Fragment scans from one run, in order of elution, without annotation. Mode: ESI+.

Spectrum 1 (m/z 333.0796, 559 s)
69.001 / 3
95.085 / 3
119.048 / 3
137.064 / 4
145.033 / 14
146.027 / 4
150.068 / 3
168.006 / 26
173.054 / 3
177.055 / 31
183.029 / 100
184.031 / 8
187.075 / 4
197.049 / 4
201.061 / 4
202.057 / 3
217.054 / 3
219.060 / 3
220.140 / 3
244.138 / 3
245.067 / 3
331.149 / 3

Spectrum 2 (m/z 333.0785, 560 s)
117.031 / 6
140.008 / 3
145.027 / 14
146.031 / 3
150.079 / 3
160.106 / 3
167.077 / 3
168.005 / 25
169.002 / 4
169.025 / 4
177.052 / 32
178.054 / 3
183.029 / 100
184.030 / 7
185.025 / 3
189.056 / 3
197.041 / 3
201.056 / 4
231.064 / 3
291.078 / 3
318.075 / 3

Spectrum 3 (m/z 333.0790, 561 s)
93.071 / 4
129.066 / 5
145.027 / 12
150.066 / 4
168.005 / 26
169.009 / 9
177.055 / 31
178.057 / 4
183.028 / 100
184.030 / 10
197.047 / 5
201.072 / 5
215.061 / 4
217.050 / 7
231.057 / 5
258.053 / 5
271.139 / 4

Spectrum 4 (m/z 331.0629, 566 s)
68.995 / 14
69.069 / 20
85.065 / 23
161.102 / 15
162.085 / 14
187.078 / 13
215.075 / 18
217.048 / 45
217.159 / 15
218.080 / 14
219.063 / 15
230.067 / 35
231.065 / 88
232.075 / 23
239.069 / 58
240.085 / 13
241.087 / 19
243.054 / 16
243.106 / 13
244.066 / 15
245.083 / 35
257.083 / 100
258.086 / 14
259.091 / 14
270.050 / 32
271.046 / 20
277.220 / 13
286.058 / 16
302.044 / 15
313.143 / 35
315.049 / 94
316.057 / 88
317.078 / 15

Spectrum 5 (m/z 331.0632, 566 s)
69.000 / 13
69.070 / 13
97.102 / 9
161.098 / 14
178.030 / 10
187.073 / 18
199.107 / 10
215.071 / 9
217.053 / 28
218.052 / 8
227.067 / 9
230.056 / 15
231.065 / 66
232.070 / 11
239.069 / 17
240.064 / 7
241.084 / 10
243.064 / 25
244.096 / 9
245.076 / 20
249.129 / 9
257.079 / 86
258.081 / 31
267.131 / 14
267.157 / 14
270.051 / 54
271.068 / 9
286.038 / 18
287.065 / 12
295.126 / 21
301.032 / 11
313.150 / 28
314.154 / 17
315.050 / 100
316.060 / 98
317.085 / 13

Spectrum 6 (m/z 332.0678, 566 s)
83.081 / 5
85.065 / 10
125.066 / 6
161.099 / 16
168.023 / 5
183.036 / 7
187.071 / 9
215.070 / 9
217.047 / 51
218.057 / 8
229.087 / 8
230.061 / 16
231.064 / 49
232.074 / 6
239.069 / 27
240.075 / 6
243.066 / 21
244.083 / 7
245.079 / 13
257.079 / 55
258.092 / 12
267.129 / 7
267.184 / 5
270.054 / 36
286.050 / 12
287.046 / 8
295.133 / 9
301.022 / 11
301.053 / 13
302.039 / 8
313.133 / 13
314.145 / 7
315.051 / 100
316.055 / 72
317.056 / 15
330.409 / 5

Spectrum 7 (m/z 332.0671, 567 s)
68.995 / 10
79.058 / 5
85.075 / 4
161.093 / 33
173.068 / 4
178.020 / 4
187.078 / 11
203.073 / 6
217.051 / 37
218.050 / 5
229.086 / 17
230.072 / 10
231.064 / 38
232.072 / 7
239.068 / 18
241.090 / 5
243.068 / 14
243.164 / 4
244.066 / 8
245.082 / 8
255.111 / 7
257.079 / 46
258.062 / 7
267.140 / 11
270.055 / 22
271.057 / 10
271.125 / 6
286.051 / 11
287.052 / 10
295.136 / 9
301.031 / 11
302.052 / 14
313.144 / 9
315.050 / 100
316.056 / 64
317.056 / 15

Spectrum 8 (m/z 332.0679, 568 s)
69.069 / 10
97.099 / 6
161.094 / 10
173.166 / 4
187.072 / 10
189.052 / 4
203.065 / 5
213.095 / 4
215.065 / 6
217.051 / 25
218.053 / 5
225.091 / 5
229.098 / 7
230.061 / 5
231.066 / 25
239.074 / 10
243.060 / 11
244.075 / 10
245.079 / 6
257.082 / 37
258.080 / 11
267.134 / 7
270.050 / 37
271.054 / 8
286.046 / 7
287.065 / 8
288.054 / 5
295.133 / 7
298.075 / 6
301.029 / 7
302.037 / 5
313.139 / 12
315.049 / 100
316.053 / 71
317.059 / 18
318.084 / 5

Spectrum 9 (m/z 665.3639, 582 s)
83.047 / 5
125.097 / 12
149.131 / 3
159.029 / 3
159.114 / 7
175.141 / 4
187.144 / 6
199.150 / 5
201.163 / 5
203.175 / 6
205.158 / 9
217.145 / 4
235.172 / 3
247.164 / 12
261.180 / 3
275.192 / 4
341.246 / 3
357.276 / 4
381.333 / 3
389.311 / 3
395.303 / 4
407.323 / 21
408.338 / 4
409.379 / 4
425.354 / 5
435.324 / 13
435.391 / 6
436.322 / 7
453.330 / 100
454.338 / 30
455.341 / 7
471.346 / 6
472.347 / 5
496.344 / 3
611.448 / 3
647.411 / 5

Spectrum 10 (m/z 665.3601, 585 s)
111.079 / 8
125.098 / 15
145.117 / 4
147.121 / 5
162.184 / 5
173.133 / 4
189.163 / 7
193.154 / 5
196.182 / 4
201.159 / 8
203.175 / 8
205.162 / 7
235.163 / 11
247.169 / 12
259.271 / 5
261.190 / 5
273.189 / 4
372.295 / 4
389.349 / 7
390.304 / 5
407.330 / 18
408.334 / 5
423.336 / 5
424.328 / 4
425.347 / 10
435.324 / 11
436.323 / 7
453.337 / 100
453.535 / 5
454.344 / 32
455.334 / 9
471.345 / 13
472.336 / 5
472.378 / 8
629.382 / 5
631.394 / 4

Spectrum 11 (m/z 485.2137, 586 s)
81.036 / 5
95.085 / 4
109.033 / 7
127.037 / 10
145.048 / 5
159.033 / 4
159.064 / 4
235.169 / 10
236.168 / 4
237.184 / 100
238.188 / 15

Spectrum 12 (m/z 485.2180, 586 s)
69.041 / 4
81.032 / 5
81.064 / 4
85.026 / 9
107.067 / 4
145.051 / 4
199.131 / 4
201.164 / 7
235.170 / 17
236.957 / 4
237.184 / 100
238.188 / 15

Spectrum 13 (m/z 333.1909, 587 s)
133.072 / 2
135.045 / 2
140.008 / 2
147.002 / 2
165.036 / 2
168.005 / 6
189.095 / 3
199.109 / 1
205.080 / 2
230.126 / 2
272.068 / 2
274.037 / 2
301.034 / 2
315.054 / 2
316.056 / 100
317.060 / 63
317.951 / 2
318.061 / 15
319.057 / 2
331.080 / 41

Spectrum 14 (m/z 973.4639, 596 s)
85.028 / 4
145.068 / 3
159.022 / 4
163.059 / 8
177.035 / 4
203.177 / 6
203.210 / 4
207.186 / 4
219.167 / 3
321.076 / 11
339.093 / 5
391.336 / 5
392.340 / 4
397.296 / 6
397.347 / 4
409.343 / 20
410.348 / 10
437.342 / 46
438.343 / 10
439.357 / 4
455.351 / 100
456.351 / 35
457.366 / 6
473.353 / 12
474.367 / 3
474.476 / 3
567.425 / 6
613.373 / 15
614.372 / 6
631.390 / 14
632.393 / 7
633.394 / 3
649.378 / 14
649.502 / 4
650.395 / 9
665.237 / 4

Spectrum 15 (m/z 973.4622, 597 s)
145.052 / 4
163.055 / 7
189.174 / 3
203.178 / 5
207.166 / 8
235.169 / 4
247.165 / 3
321.080 / 12
329.248 / 3
339.089 / 11
397.330 / 3
398.304 / 3
409.342 / 17
410.341 / 5
411.351 / 3
425.325 / 4
437.340 / 44
438.348 / 20
439.350 / 5
455.352 / 100
456.356 / 29
457.355 / 6
473.365 / 9
474.379 / 4
567.364 / 4
613.379 / 14
614.374 / 6
631.379 / 19
632.398 / 8
649.386 / 19
650.392 / 10
665.258 / 4
811.494 / 4
812.449 / 4
827.289 / 3
969.205 / 3

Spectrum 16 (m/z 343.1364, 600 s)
67.053 / 5
81.073 / 5
83.012 / 6
85.060 / 3
95.086 / 31
96.088 / 5
107.094 / 4
188.081 / 5
199.085 / 7
203.071 / 4
213.091 / 4
215.090 / 7
227.097 / 5
229.080 / 3
231.063 / 58
232.069 / 6
237.129 / 3
239.131 / 3
239.964 / 3
241.093 / 3
241.153 / 3
243.064 / 37
244.072 / 100
245.079 / 14
255.058 / 4
257.088 / 3
264.105 / 3
265.125 / 5
269.076 / 3
279.131 / 8
280.125 / 3
283.093 / 4
285.111 / 3
325.141 / 26
326.145 / 5
327.157 / 3

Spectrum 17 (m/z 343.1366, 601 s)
67.050 / 3
69.035 / 2
81.067 / 6
95.086 / 36
96.088 / 3
188.078 / 3
199.112 / 4
213.087 / 3
215.067 / 8
216.076 / 3
227.070 / 3
227.126 / 3
231.064 / 51
232.066 / 6
233.092 / 2
241.085 / 4
243.066 / 33
244.071 / 100
245.077 / 21
246.079 / 3
253.077 / 2
255.064 / 4
257.080 / 4
261.128 / 3
265.096 / 3
269.082 / 4
279.136 / 4
283.094 / 3
283.127 / 4
283.168 / 2
292.101 / 2
297.151 / 2
307.143 / 3
325.141 / 29
326.145 / 9
327.154 / 2

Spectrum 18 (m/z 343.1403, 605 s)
67.053 / 4
81.068 / 7
95.085 / 30
96.088 / 4
199.107 / 4
203.064 / 3
215.073 / 7
216.074 / 4
227.112 / 7
230.052 / 4
231.065 / 42
232.068 / 8
241.093 / 4
241.169 / 2
243.067 / 29
244.073 / 100
244.191 / 3
245.079 / 17
251.130 / 2
255.063 / 2
255.105 / 2
257.082 / 2
261.120 / 3
264.120 / 3
265.081 / 3
265.130 / 2
267.100 / 2
269.086 / 3
269.158 / 3
279.137 / 4
283.146 / 4
292.111 / 2
297.141 / 7
307.131 / 7
325.144 / 29
326.164 / 3

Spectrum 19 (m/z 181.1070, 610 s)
59.051 / 7
67.053 / 12
69.034 / 5
69.068 / 9
77.039 / 9
79.055 / 32
81.070 / 27
83.088 / 4
91.054 / 46
92.058 / 5
93.070 / 78
94.078 / 5
95.086 / 32
97.065 / 8
97.101 / 5
105.071 / 26
107.050 / 7
107.086 / 100
108.085 / 6
109.100 / 8
111.044 / 9
111.078 / 5
113.962 / 4
117.066 / 5
119.089 / 15
121.065 / 19
121.103 / 33
121.142 / 7
122.103 / 7
123.087 / 6
135.117 / 68
136.125 / 4
136.161 / 5
139.079 / 7
145.103 / 17
163.112 / 30

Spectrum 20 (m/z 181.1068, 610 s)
67.054 / 6
69.032 / 6
69.069 / 19
70.076 / 5
77.037 / 20
79.054 / 30
81.070 / 24
83.048 / 4
91.056 / 36
93.070 / 100
95.048 / 4
95.086 / 34
97.067 / 11
105.070 / 38
107.086 / 100
108.088 / 8
109.064 / 6
109.101 / 8
111.044 / 8
115.052 / 4
119.058 / 5
119.088 / 14
120.094 / 6
121.069 / 7
121.101 / 68
122.107 / 7
123.075 / 6
125.062 / 8
133.076 / 5
135.117 / 83
139.077 / 13
140.078 / 5
145.101 / 26
146.100 / 4
153.128 / 4
163.109 / 30

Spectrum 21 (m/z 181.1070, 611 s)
59.048 / 5
67.053 / 7
69.034 / 7
69.070 / 11
77.038 / 11
79.054 / 33
81.069 / 14
83.048 / 6
83.085 / 4
91.055 / 33
92.056 / 6
93.070 / 76
95.086 / 26
97.066 / 11
105.069 / 19
107.053 / 5
107.085 / 100
108.087 / 8
109.068 / 4
111.046 / 5
111.081 / 4
117.069 / 4
119.084 / 13
120.090 / 8
121.067 / 16
121.100 / 52
123.079 / 6
130.076 / 4
135.077 / 4
135.116 / 55
136.122 / 7
139.075 / 8
145.100 / 18
153.122 / 4
163.113 / 26
164.116 / 4

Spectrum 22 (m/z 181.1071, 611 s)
67.054 / 7
69.069 / 10
77.039 / 16
79.054 / 30
80.058 / 4
81.068 / 17
83.048 / 6
83.082 / 4
91.056 / 33
93.070 / 85
95.051 / 4
95.085 / 33
97.066 / 5
105.068 / 27
106.076 / 6
107.050 / 8
107.086 / 100
108.088 / 10
109.104 / 3
111.047 / 4
117.071 / 4
119.084 / 14
120.097 / 3
121.066 / 11
121.101 / 48
122.105 / 4
123.081 / 5
125.061 / 4
130.080 / 7
135.079 / 6
135.116 / 58
136.116 / 8
139.074 / 8
145.103 / 15
148.087 / 4
163.114 / 18

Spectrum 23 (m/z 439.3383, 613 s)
81.070 / 9
95.086 / 34
107.083 / 9
109.105 / 20
119.086 / 10
121.100 / 21
123.117 / 19
133.102 / 10
135.119 / 24
137.130 / 21
147.114 / 12
149.132 / 25
161.130 / 7
163.149 / 9
175.150 / 13
179.103 / 8
187.146 / 14
189.162 / 41
190.165 / 8
191.179 / 57
192.181 / 16
201.163 / 15
203.179 / 100
204.177 / 17
205.197 / 41
215.186 / 8
217.193 / 11
221.190 / 10
235.171 / 12
245.233 / 8
247.166 / 8
247.199 / 11
249.180 / 11
249.202 / 15
261.191 / 7
394.346 / 8

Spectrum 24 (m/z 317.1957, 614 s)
69.070 / 5
91.055 / 6
95.085 / 8
115.057 / 6
117.075 / 5
119.086 / 6
128.062 / 28
129.069 / 15
131.085 / 22
131.142 / 5
132.084 / 6
143.086 / 100
144.088 / 22
145.106 / 19
156.095 / 8
157.065 / 5
157.101 / 11
159.073 / 5
161.059 / 6
161.092 / 6
169.067 / 9
169.093 / 10
171.086 / 6
171.117 / 5
172.112 / 5
173.056 / 11
175.078 / 7
187.071 / 8
189.089 / 8
201.090 / 7
205.083 / 7
215.112 / 6

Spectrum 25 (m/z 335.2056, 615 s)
69.069 / 7
91.055 / 6
95.085 / 4
109.105 / 4
128.064 / 6
129.063 / 9
131.085 / 10
133.099 / 4
142.079 / 5
143.085 / 100
144.089 / 10
145.106 / 5
155.090 / 4
157.105 / 12
159.081 / 7
163.074 / 4
169.067 / 7
171.114 / 7
173.058 / 7
173.094 / 4
175.075 / 21
185.099 / 5
185.146 / 5
187.074 / 48
188.084 / 5
189.088 / 15
189.159 / 5
201.090 / 16
203.069 / 9
205.088 / 22
215.104 / 13
229.119 / 8
230.123 / 5
299.197 / 7

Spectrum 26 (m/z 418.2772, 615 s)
84.079 / 13
86.096 / 100
118.081 / 13
205.084 / 87
207.102 / 25
245.129 / 18
289.165 / 14
290.171 / 34
315.178 / 17

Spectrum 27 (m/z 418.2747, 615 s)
69.079 / 17
84.084 / 19
86.097 / 100
93.083 / 13
205.083 / 68
207.098 / 28
289.164 / 16
290.176 / 56
315.188 / 16

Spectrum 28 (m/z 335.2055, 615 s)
69.069 / 12
81.072 / 5
91.056 / 6
115.055 / 5
117.071 / 6
128.064 / 11
129.067 / 12
131.084 / 8
137.059 / 7
143.087 / 100
144.089 / 14
145.100 / 15
157.099 / 19
159.086 / 9
161.062 / 10
161.102 / 6
169.064 / 10
171.115 / 14
173.065 / 5
173.106 / 10
175.075 / 19
177.089 / 10
187.078 / 61
188.081 / 9
189.095 / 25
197.126 / 6
199.111 / 6
199.141 / 6
201.090 / 13
203.076 / 8
205.086 / 40
206.088 / 10
215.105 / 22
225.122 / 5
229.117 / 15
243.141 / 6

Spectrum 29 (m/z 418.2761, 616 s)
69.067 / 16
86.096 / 100
133.107 / 14
205.084 / 39
231.148 / 15
290.172 / 41

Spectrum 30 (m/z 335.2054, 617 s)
69.076 / 9
71.085 / 5
81.068 / 5
117.067 / 6
128.064 / 9
129.065 / 6
131.085 / 14
143.087 / 100
144.088 / 15
145.103 / 11
147.083 / 6
157.102 / 21
161.058 / 15
169.066 / 15
170.064 / 5
171.118 / 9
173.089 / 12
175.076 / 26
177.089 / 6
187.074 / 46
188.074 / 17
189.091 / 8
201.087 / 14
203.072 / 12
205.087 / 31
206.098 / 6
211.081 / 6
215.105 / 16
225.124 / 11
229.118 / 7
234.075 / 7

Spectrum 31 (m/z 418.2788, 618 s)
69.068 / 36
84.082 / 25
86.097 / 91
205.083 / 100
206.099 / 24
207.096 / 40
207.159 / 21
227.106 / 20
290.194 / 28

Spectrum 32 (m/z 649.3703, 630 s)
95.086 / 8
109.101 / 12
111.082 / 13
139.110 / 9
141.021 / 29
149.131 / 16
159.028 / 14
161.132 / 8
163.144 / 18
175.155 / 14
177.160 / 20
189.161 / 33
191.180 / 16
201.160 / 22
203.181 / 61
204.187 / 9
205.161 / 16
205.193 / 14
207.173 / 20
221.192 / 15
235.170 / 14
247.168 / 19
261.199 / 9
329.247 / 13
391.338 / 24
397.297 / 17
409.346 / 73
410.355 / 16
411.362 / 14
437.342 / 100
438.343 / 33
439.344 / 8
455.347 / 91
456.351 / 36
457.361 / 8
585.405 / 10

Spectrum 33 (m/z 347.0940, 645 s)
164.083 / 9
165.088 / 5
168.004 / 21
183.028 / 100
184.031 / 13
191.072 / 51
191.165 / 5
192.073 / 8
192.111 / 5
203.076 / 7
209.046 / 6
229.101 / 5
287.135 / 8
295.150 / 6

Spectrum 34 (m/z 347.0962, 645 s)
133.031 / 5
151.073 / 5
163.076 / 6
168.005 / 15
183.029 / 100
184.032 / 17
184.089 / 6
191.069 / 57
197.048 / 10
203.063 / 6
209.047 / 5
219.108 / 5
299.148 / 6

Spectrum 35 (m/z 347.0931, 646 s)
123.104 / 5
163.074 / 8
164.082 / 5
168.007 / 19
169.010 / 5
183.030 / 100
191.070 / 43
192.073 / 9
194.029 / 6
197.044 / 19
197.080 / 7
197.155 / 6
203.081 / 6
250.173 / 5
329.167 / 6

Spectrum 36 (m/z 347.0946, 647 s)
64.060 / 6
112.025 / 6
148.059 / 5
159.078 / 13
163.070 / 7
164.086 / 8
165.090 / 6
168.002 / 28
177.081 / 7
183.028 / 100
184.031 / 12
185.044 / 8
191.069 / 55
192.074 / 18
197.043 / 12
198.048 / 7
227.069 / 5
229.149 / 5
331.274 / 6

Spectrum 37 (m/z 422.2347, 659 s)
90.055 / 100
111.079 / 6
134.071 / 5
181.044 / 12
189.048 / 9
203.070 / 44
207.062 / 16
217.088 / 7
221.084 / 58
222.111 / 13
231.102 / 7
231.159 / 5
235.097 / 6
245.150 / 9
315.198 / 38
316.196 / 6
333.199 / 43
334.205 / 17
352.213 / 5
403.309 / 5
404.249 / 51
405.250 / 12

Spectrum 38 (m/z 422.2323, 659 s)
69.067 / 4
90.054 / 100
163.038 / 4
163.072 / 4
181.046 / 4
182.048 / 4
189.068 / 4
203.071 / 33
204.071 / 5
205.086 / 6
207.069 / 13
217.082 / 7
221.079 / 74
222.081 / 11
231.088 / 4
231.127 / 4
235.093 / 5
245.115 / 4
245.155 / 4
249.111 / 4
259.140 / 11
287.201 / 4
315.197 / 27
316.200 / 7
333.204 / 29
334.217 / 8
351.213 / 5
376.238 / 5
404.243 / 32
404.412 / 6
405.245 / 12

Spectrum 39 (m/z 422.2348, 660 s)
90.054 / 100
91.051 / 8
175.073 / 6
177.088 / 5
181.053 / 5
189.056 / 6
203.071 / 35
204.072 / 6
205.080 / 6
207.067 / 8
217.084 / 8
221.081 / 87
222.084 / 10
235.098 / 9
245.166 / 4
246.133 / 5
259.131 / 8
287.193 / 6
292.115 / 5
315.195 / 50
316.202 / 13
333.202 / 54
333.260 / 9
334.208 / 8
376.244 / 5
404.243 / 58
405.237 / 11

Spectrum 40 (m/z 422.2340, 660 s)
90.054 / 100
91.061 / 6
137.076 / 6
177.092 / 13
189.053 / 8
203.068 / 43
207.063 / 11
217.090 / 5
221.079 / 91
222.085 / 21
231.104 / 11
235.086 / 5
245.137 / 5
259.128 / 8
260.130 / 5
287.197 / 9
289.207 / 8
292.113 / 11
315.194 / 48
316.197 / 8
333.210 / 31
334.206 / 9
335.211 / 6
351.219 / 10
404.244 / 61
405.246 / 18

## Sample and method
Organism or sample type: Eremophila complanata
Instrument: micrOTOF-Q II
This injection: phylogenetic clade: h14; setting: eremean; material: leaf extract
Project: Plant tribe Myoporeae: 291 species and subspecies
